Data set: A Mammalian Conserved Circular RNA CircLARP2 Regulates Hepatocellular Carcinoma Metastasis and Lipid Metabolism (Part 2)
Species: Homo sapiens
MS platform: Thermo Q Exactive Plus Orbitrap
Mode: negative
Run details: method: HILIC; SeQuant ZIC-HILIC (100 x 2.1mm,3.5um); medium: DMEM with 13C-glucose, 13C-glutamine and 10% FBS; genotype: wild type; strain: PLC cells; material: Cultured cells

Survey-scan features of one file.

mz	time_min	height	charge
148.061	10.73	6.0e5	1
831.660	10.74	6.7e5	1
899.647	10.74	3.3e5	1
967.635	10.74	1.9e5	1
117.919	10.78	4.1e5	-
132.868	10.79	6.2e5	-
391.288	10.79	2.4e5	-
131.944	10.79	1.0e6	-
159.975	10.79	7.4e5	1
128.950	10.79	4.0e5	-
156.981	10.79	2.6e5	-
132.942	10.79	2.6e5	-
113.926	10.79	2.1e5	-
188.903	10.79	1.7e5	-
284.877	10.89	3.4e5	-
402.894	10.89	7.8e5	-
538.868	10.89	5.3e5	-
160.892	10.89	3.2e5	-
312.909	10.89	2.1e5	-
132.923	10.90	1.9e5	-
692.620	10.98	4.9e5	1
778.565	10.98	2.5e5	1
696.634	10.98	2.1e5	1
706.667	10.98	1.7e5	1
132.868	11.02	7.2e5	-
179.038	11.02	2.5e5	-
674.843	11.10	3.4e5	-
666.605	11.10	2.5e5	-
741.863	11.10	1.7e5	-
102.957	11.10	9.3e5	-
131.944	11.10	9.0e5	-
129.976	11.10	7.4e5	-
430.925	11.10	2.4e5	-
362.938	11.10	2.3e5	-
568.840	11.16	2.1e5	-
986.794	11.16	1.8e5	-
648.853	11.17	3.0e5	-
222.841	11.17	2.9e5	-
590.902	11.17	2.4e5	-
716.841	11.17	2.2e5	-
628.890	11.17	1.7e5	-
742.831	11.18	1.8e5	-
860.848	11.18	1.0e6	1
102.957	11.18	9.8e5	-
646.856	11.18	9.1e5	1
129.976	11.18	9.1e5	-
334.906	11.18	8.5e5	1
714.844	11.18	7.7e5	-
132.868	11.18	5.6e5	-
928.835	11.18	5.6e5	-
226.963	11.18	5.2e5	-
470.881	11.18	5.2e5	-
782.831	11.18	5.0e5	-
376.903	11.18	4.9e5	-
266.919	11.18	4.9e5	-
512.878	11.18	4.2e5	-
424.928	11.18	4.1e5	-
606.856	11.18	4.1e5	-
492.915	11.18	4.1e5	-
104.954	11.18	3.9e5	-
469.912	11.18	3.9e5	-
537.900	11.18	3.7e5	-
850.819	11.18	3.7e5	-
159.894	11.18	3.6e5	-
200.859	11.18	3.3e5	-
454.927	11.18	3.1e5	-
560.902	11.18	3.0e5	1
996.823	11.18	2.8e5	-
132.942	11.18	2.7e5	-
918.806	11.18	2.6e5	-
673.875	11.18	2.1e5	-
498.913	11.18	1.9e5	-
500.853	11.18	1.8e5	-
215.921	11.18	1.8e5	-
784.829	11.18	1.8e5	-
856.689	11.24	2.2e5	1
862.709	11.24	2.0e5	1
132.868	11.30	6.0e5	-
102.957	11.31	9.3e5	-
128.950	11.31	3.3e5	-
605.888	11.31	3.1e5	-
117.919	11.31	3.0e5	-
296.890	11.31	2.4e5	-
116.921	11.35	1.1e6	-
995.666	11.39	1.9e5	-
928.682	11.39	1.8e5	1
861.698	11.39	1.7e5	1
859.691	11.41	5.9e5	1
927.679	11.41	3.2e5	-
102.932	11.52	1.1e6	-
104.954	11.54	4.1e5	-
742.831	11.57	1.7e5	-
102.932	11.59	1.2e6	-
117.919	11.59	3.2e5	-
200.859	11.59	2.5e5	-
102.957	11.65	1.1e6	-
658.889	11.66	1.8e5	-
222.841	11.66	1.7e5	-
102.932	11.67	1.1e6	1
215.921	11.67	1.8e5	-
